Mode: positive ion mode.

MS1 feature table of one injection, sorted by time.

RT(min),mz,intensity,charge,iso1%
6.24,303.232,5.0e3,1,19
6.24,504.306,4.7e3,-,-
6.24,413.256,2.5e3,-,-
6.24,414.755,2.2e3,-,-
6.24,217.107,3.6e3,-,-
6.24,413.264,3.0e3,-,-
6.24,256.954,2.8e3,-,-
6.24,273.955,2.3e3,-,-
6.25,796.540,1.2e4,1,37
6.25,603.529,2.9e3,-,-
6.25,801.497,2.5e3,1,45
6.25,479.323,3.1e3,-,-
6.26,757.468,1.2e4,1,39
6.26,129.977,2.7e3,-,-
6.27,316.229,3.6e3,-,-
6.27,237.002,3.0e3,-,-
6.27,282.907,2.9e3,-,-
6.27,266.935,2.1e3,-,-
6.27,761.588,3.6e3,-,-
6.27,530.325,2.8e3,1,28
6.27,396.334,2.0e3,-,-
6.28,336.310,9.8e3,1,19
6.28,151.096,6.7e3,1,15
6.28,329.209,4.7e3,1,20
6.28,401.287,4.4e3,-,-
6.28,352.305,3.3e3,-,-
6.28,450.200,2.4e3,1,42
6.28,390.342,2.1e3,-,-
6.28,555.238,2.0e3,-,-
6.28,195.121,2.0e3,-,-
6.28,736.515,2.0e3,-,-
6.28,449.198,1.3e4,1,17
6.28,454.513,6.4e3,-,-
6.28,380.336,6.2e3,1,20
6.28,538.240,4.2e3,-,-
6.28,490.223,4.1e3,1,29
6.28,691.464,3.9e3,-,-
6.28,375.206,3.6e3,1,26
6.28,729.418,3.3e3,1,36
6.28,282.281,2.6e3,-,-
6.28,472.215,2.1e3,-,-
6.29,314.341,5.1e3,1,22
6.29,692.484,3.0e3,-,-
6.30,647.436,7.5e3,-,-
6.30,664.727,4.6e3,-,-
6.30,685.392,4.5e3,1,33
6.30,343.197,3.6e3,2,37
6.30,513.261,3.4e3,2,52
6.30,311.621,2.2e3,-,-
6.31,289.177,8.2e3,-,-
6.31,586.308,5.6e3,1,37
6.31,664.245,3.9e3,-,-
6.31,782.563,3.2e3,1,45
6.31,259.147,2.6e3,-,-
6.31,681.234,2.5e3,-,-
6.31,648.275,2.3e3,1,50
6.31,987.572,2.1e3,-,-
6.31,291.616,2.1e3,-,-
6.31,526.300,1.3e4,2,60
6.31,507.324,1.2e4,2,60
6.31,280.170,1.2e4,-,-
6.31,564.314,1.2e4,1,37
6.31,184.072,9.5e3,-,-
6.31,356.528,9.2e3,3,50
6.31,318.118,7.6e3,1,29
6.31,318.617,7.1e3,-,-
6.31,762.976,6.8e3,2,73
6.31,177.957,6.6e3,-,-
6.31,277.669,6.2e3,-,-
6.31,602.273,6.1e3,-,-
6.31,557.798,6.1e3,2,50
6.31,502.346,6.0e3,1,33
6.31,259.658,5.8e3,2,50
6.31,618.247,5.7e3,-,-
6.31,524.298,5.6e3,2,35
6.31,991.672,5.1e3,1,52
6.31,619.264,4.3e3,-,-
6.31,534.787,3.4e3,-,-
6.31,595.261,3.4e3,1,38
6.31,765.982,3.1e3,2,75
6.31,570.266,3.1e3,-,-
6.31,307.262,3.0e3,-,-
6.31,482.736,3.0e3,2,38
6.31,327.124,2.9e3,-,-
6.31,326.111,2.8e3,2,41
6.31,576.279,2.7e3,-,-
6.31,557.290,2.7e3,-,-
6.31,518.817,2.6e3,-,-
6.31,296.620,2.5e3,-,-
6.31,525.300,2.2e3,-,-
6.31,148.532,2.1e3,-,-
6.31,450.359,2.0e3,-,-
6.32,301.634,1.4e4,2,39
6.32,620.690,1.1e4,-,-
6.32,641.364,6.0e3,1,42
6.32,277.665,5.5e3,-,-
6.32,374.188,5.3e3,2,43
6.32,565.782,4.5e3,-,-
6.32,665.257,4.5e3,1,36
6.32,321.182,4.0e3,2,35
6.32,267.943,3.6e3,-,-
6.32,351.203,3.6e3,-,-
6.32,289.675,3.4e3,2,59
6.32,240.099,2.4e3,-,-
6.32,317.611,2.2e3,-,-
6.32,603.410,1.0e4,-,-
6.32,269.647,7.3e3,-,-
6.32,444.369,5.3e3,1,30
6.32,648.458,4.3e3,1,36
6.32,304.609,2.8e3,-,-
6.32,340.293,2.4e3,-,-
6.33,475.216,3.0e3,-,-
6.33,240.096,2.2e3,-,-
6.33,462.294,2.2e3,-,-
6.33,604.435,6.3e3,1,29
6.33,528.315,3.0e3,2,53
6.34,544.338,7.8e3,1,25
6.34,299.170,6.0e3,2,30
6.34,229.142,3.2e3,-,-
6.35,560.410,8.1e3,1,29
6.35,283.265,5.4e3,1,20
6.35,606.306,2.7e3,-,-
6.35,272.666,2.1e3,-,-
6.35,532.623,1.3e4,-,-
6.35,553.312,8.2e3,1,27
6.35,261.130,2.0e3,-,-
6.36,437.200,7.5e3,1,23
6.36,516.383,9.4e3,1,30
6.36,488.583,6.6e3,-,-
6.37,509.287,6.9e3,1,28
6.37,435.309,5.5e3,2,58
6.37,337.271,5.2e3,1,20
6.37,546.360,2.9e3,1,26
6.37,400.548,1.0e4,-,-
6.37,465.260,5.7e3,1,26
6.37,315.180,4.4e3,-,-
6.37,547.232,3.2e3,1,28
6.38,428.332,1.3e4,1,23
6.38,271.154,9.2e3,-,-
6.38,405.470,5.3e3,-,-
6.38,377.209,3.9e3,1,22
6.38,531.266,2.8e3,-,-
6.38,449.502,2.7e3,-,-
6.38,121.064,2.6e3,-,-
6.38,473.264,4.3e3,1,26
6.38,227.127,3.2e3,-,-
6.38,786.598,2.7e3,-,-
6.38,502.341,2.6e3,1,25
6.38,266.935,2.2e3,-,-
6.39,239.966,6.5e3,-,-
6.39,356.279,5.9e3,-,-
6.39,463.263,3.1e3,-,-
6.39,371.264,3.9e3,-,-
6.40,168.023,3.0e3,-,-
6.40,129.979,2.7e3,-,-
6.40,286.310,2.3e3,-,-
6.40,273.914,2.1e3,-,-
6.40,327.247,2.1e3,-,-
6.40,184.003,8.0e3,-,-
6.40,217.104,3.7e3,-,-
6.40,790.554,2.4e3,-,-
6.40,278.027,2.0e3,-,-
6.41,370.352,4.8e3,-,-
6.42,713.450,3.4e3,-,-
6.42,255.942,9.0e3,-,-
6.43,316.229,4.7e3,-,-
6.43,413.264,2.1e3,-,-
6.44,301.609,3.5e3,2,36
6.44,285.331,2.6e3,-,-
6.44,256.954,2.4e3,-,-
6.44,586.238,2.1e3,-,-
6.45,480.530,1.4e4,-,-
6.45,251.642,4.8e3,2,41
6.45,459.244,3.3e3,-,-
6.45,278.607,3.3e3,-,-
6.45,475.412,3.0e3,-,-
6.45,457.203,2.9e3,-,-
6.45,536.229,2.8e3,-,-
6.45,498.228,3.9e3,-,-
6.45,278.604,2.8e3,-,-
6.45,308.294,2.5e3,-,-
6.46,520.306,6.0e3,2,52
6.46,371.365,4.5e3,-,-
6.46,478.278,4.0e3,2,51
6.46,559.382,2.6e3,-,-
6.47,372.346,1.0e4,1,22
6.47,289.658,9.2e3,2,27
6.47,522.766,7.5e3,-,-
6.47,451.211,2.7e3,-,-
6.47,384.309,2.2e3,-,-
6.47,628.289,2.0e3,-,-
6.47,497.249,2.0e3,2,49
6.47,322.631,1.2e4,2,32
6.47,499.300,1.2e4,2,46
6.47,272.666,1.1e4,2,44
6.47,504.343,9.4e3,1,25
6.47,560.312,9.3e3,1,25
6.47,485.262,8.0e3,1,27
6.47,623.297,7.7e3,1,27
6.47,541.329,6.6e3,2,61
6.47,314.642,4.9e3,2,41
6.47,331.123,3.6e3,-,-
6.47,448.340,3.3e3,-,-
6.47,417.234,3.2e3,-,-
6.47,331.626,2.7e3,-,-
6.47,479.204,2.2e3,-,-
6.47,290.638,2.1e3,-,-
6.48,266.284,7.2e3,-,-
6.48,456.216,6.1e3,-,-
6.48,260.654,4.4e3,-,-
6.48,474.228,4.3e3,-,-
6.48,539.239,3.8e3,1,25
6.48,247.630,3.5e3,-,-
6.48,590.331,3.5e3,1,42
6.48,420.283,2.5e3,-,-
6.48,491.312,2.0e3,-,-
6.48,260.658,4.3e3,-,-
6.48,506.275,3.7e3,1,39
6.48,177.954,3.4e3,-,-
6.49,606.556,2.0e3,-,-
6.50,165.988,5.6e3,-,-
6.50,530.323,5.2e3,-,-
6.50,669.414,4.4e3,-,-
6.51,198.941,1.2e4,-,-
6.51,338.347,1.0e4,-,-
6.51,101.951,9.9e3,-,-
6.51,280.099,8.6e3,-,-
6.51,151.035,6.9e3,-,-
6.51,231.908,6.9e3,-,-
6.51,319.197,5.1e3,-,-
6.51,100.111,3.7e3,-,-
6.51,316.068,3.5e3,1,33
6.51,77.038,2.6e3,-,-
6.52,272.933,4.9e3,-,-
6.52,229.143,3.6e3,-,-
6.52,126.991,2.9e3,-,-
6.52,305.664,2.4e3,-,-
6.52,168.026,2.4e3,-,-
6.52,573.374,2.2e3,-,-
6.53,363.319,6.1e3,-,-
6.53,261.130,2.7e3,-,-
6.53,236.073,2.1e3,-,-
6.53,300.991,8.0e3,1,19
6.53,472.358,2.7e3,-,-
6.54,255.945,8.2e3,-,-
6.54,125.087,4.4e3,-,-
6.54,626.399,2.5e3,-,-
6.55,406.270,8.9e3,1,19
6.55,399.175,7.3e3,-,-
6.55,167.548,2.9e3,-,-
6.55,298.343,2.6e3,-,-
6.55,412.092,8.1e3,-,-
6.55,371.098,3.5e3,1,33
6.55,371.764,2.0e3,3,57
6.56,353.353,6.7e3,-,-
6.56,301.139,6.2e3,1,21
6.56,413.092,5.3e3,-,-
6.56,229.139,3.8e3,-,-
6.56,508.302,3.4e3,-,-
6.56,355.067,3.4e3,-,-
6.56,259.157,2.6e3,-,-
6.57,236.999,3.0e3,-,-
6.58,272.933,5.7e3,-,-
6.58,217.104,4.8e3,-,-
6.58,606.555,2.0e3,-,-
6.58,283.261,1.0e4,1,20
6.58,510.355,8.0e3,1,24
6.58,282.903,3.1e3,-,-
6.58,169.044,2.0e3,-,-
6.59,452.370,3.8e3,1,36
6.59,472.366,2.3e3,-,-
6.59,274.653,2.2e3,-,-
6.60,761.590,4.9e3,-,-
6.60,702.506,2.3e3,-,-
6.60,463.260,2.1e3,-,-
6.60,166.102,2.1e3,-,-
6.61,326.379,6.7e3,1,28
6.61,824.535,2.8e3,1,45
6.61,413.271,2.7e3,-,-
6.61,168.023,2.6e3,-,-
6.61,506.324,4.5e3,1,32
6.61,759.575,2.1e3,-,-
6.62,658.469,3.2e3,-,-
6.62,273.921,2.3e3,-,-
6.62,478.332,2.1e3,-,-
6.62,251.636,1.2e4,2,30
6.62,482.236,2.6e3,-,-
6.63,486.297,1.2e4,1,25
6.63,416.374,5.8e3,1,22
6.63,167.551,2.9e3,-,-
6.63,167.986,2.3e3,-,-
6.63,464.535,2.3e3,-,-
6.63,292.300,2.1e3,-,-
6.63,459.219,1.1e4,1,20
6.63,440.412,9.4e3,-,-
6.63,502.263,7.7e3,1,24
6.63,508.375,5.9e3,1,25
6.63,414.355,4.5e3,1,35
6.63,385.381,2.1e3,-,-
6.64,440.406,9.7e3,-,-
6.64,780.512,5.5e3,1,40
6.64,293.661,5.0e3,2,35
6.64,506.360,4.2e3,1,30
6.64,160.987,3.1e3,-,-
6.64,217.107,4.4e3,-,-
6.64,229.142,4.0e3,-,-
6.64,614.445,3.6e3,1,38
6.64,261.130,3.1e3,-,-
6.64,854.582,2.4e3,1,40
6.65,236.999,2.8e3,-,-
6.65,256.954,2.8e3,-,-
6.65,253.633,2.2e3,-,-
6.65,468.308,1.2e4,1,20
6.65,810.561,3.8e3,1,52
6.66,570.424,3.7e3,-,-
6.66,752.513,2.6e3,-,-
6.66,784.584,2.2e3,-,-
6.66,217.104,5.0e3,-,-
6.67,736.483,7.1e3,1,38
6.67,375.250,2.3e3,-,-
6.67,526.397,2.5e3,-,-
6.67,273.914,2.4e3,-,-
6.67,297.240,2.4e3,-,-
6.68,239.969,5.5e3,-,-
6.68,766.531,6.1e3,1,39
6.68,274.656,5.9e3,2,30
6.68,124.958,2.8e3,-,-
6.70,722.504,9.9e3,1,35
6.70,692.457,6.4e3,1,32
6.70,415.304,2.4e3,-,-
6.70,350.325,1.4e4,1,20
6.70,151.096,6.8e3,-,-
6.70,343.226,6.3e3,-,-
6.70,389.221,4.1e3,1,16
6.70,167.548,3.1e3,-,-
6.70,366.320,3.1e3,-,-
6.70,783.574,2.3e3,-,-
6.70,311.278,2.1e3,-,-
6.71,394.349,4.8e3,-,-
6.71,399.265,2.2e3,-,-
6.71,345.194,2.1e3,-,-
6.72,251.636,1.2e4,2,29
6.72,502.260,6.4e3,1,24
6.72,228.229,6.1e3,-,-
6.72,360.361,4.8e3,1,28
6.72,172.112,2.3e3,-,-
6.72,482.235,2.2e3,-,-
6.72,459.218,9.1e3,1,19
6.72,228.233,6.2e3,-,-
6.72,464.535,2.1e3,-,-
6.73,486.296,1.2e4,1,25
6.73,678.478,1.2e4,1,37
6.73,683.433,2.3e3,1,37
6.73,255.942,6.9e3,-,-
6.73,648.432,6.1e3,1,32
6.73,506.354,2.5e3,-,-
6.73,609.339,2.4e3,-,-
6.73,752.526,2.3e3,-,-
6.73,292.300,2.1e3,-,-
6.74,634.451,1.4e4,1,31
6.74,452.312,1.1e4,1,26
6.74,639.407,3.3e3,1,35
6.74,609.345,2.7e3,-,-
6.75,239.969,5.4e3,-,-
6.75,237.002,2.4e3,-,-
6.76,595.383,3.5e3,-,-
6.77,255.945,7.2e3,-,-
6.77,604.404,5.9e3,1,29
6.77,261.130,3.1e3,-,-
6.77,709.488,2.7e3,1,29
6.77,273.914,2.6e3,-,-
6.77,371.764,2.5e3,-,-
6.78,125.085,5.7e3,-,-
6.78,337.105,4.1e3,-,-
6.79,546.399,1.3e4,1,31
6.79,551.354,4.6e3,1,32
6.79,365.132,2.2e3,-,-
6.79,272.936,4.4e3,-,-
6.79,438.353,2.1e3,-,-
6.79,491.328,2.0e3,-,-
6.80,490.329,8.4e3,1,28
6.80,560.380,4.3e3,-,-
6.80,413.264,3.5e3,-,-
6.80,394.270,2.3e3,-,-
6.80,398.760,2.2e3,-,-
6.80,502.373,7.8e3,1,32
6.80,507.327,5.9e3,1,29
6.80,226.157,2.7e3,-,-
6.80,472.363,2.0e3,-,-
6.81,365.138,2.3e3,-,-
6.81,358.196,3.3e3,-,-
6.81,273.917,2.8e3,-,-
6.81,173.131,2.4e3,-,-
6.82,354.282,2.7e3,-,-
6.82,124.957,2.5e3,-,-
6.82,421.231,2.3e3,-,-
6.83,463.301,6.0e3,-,-
6.83,458.345,4.1e3,1,24
6.83,313.273,2.2e3,-,-
6.83,331.219,2.0e3,-,-
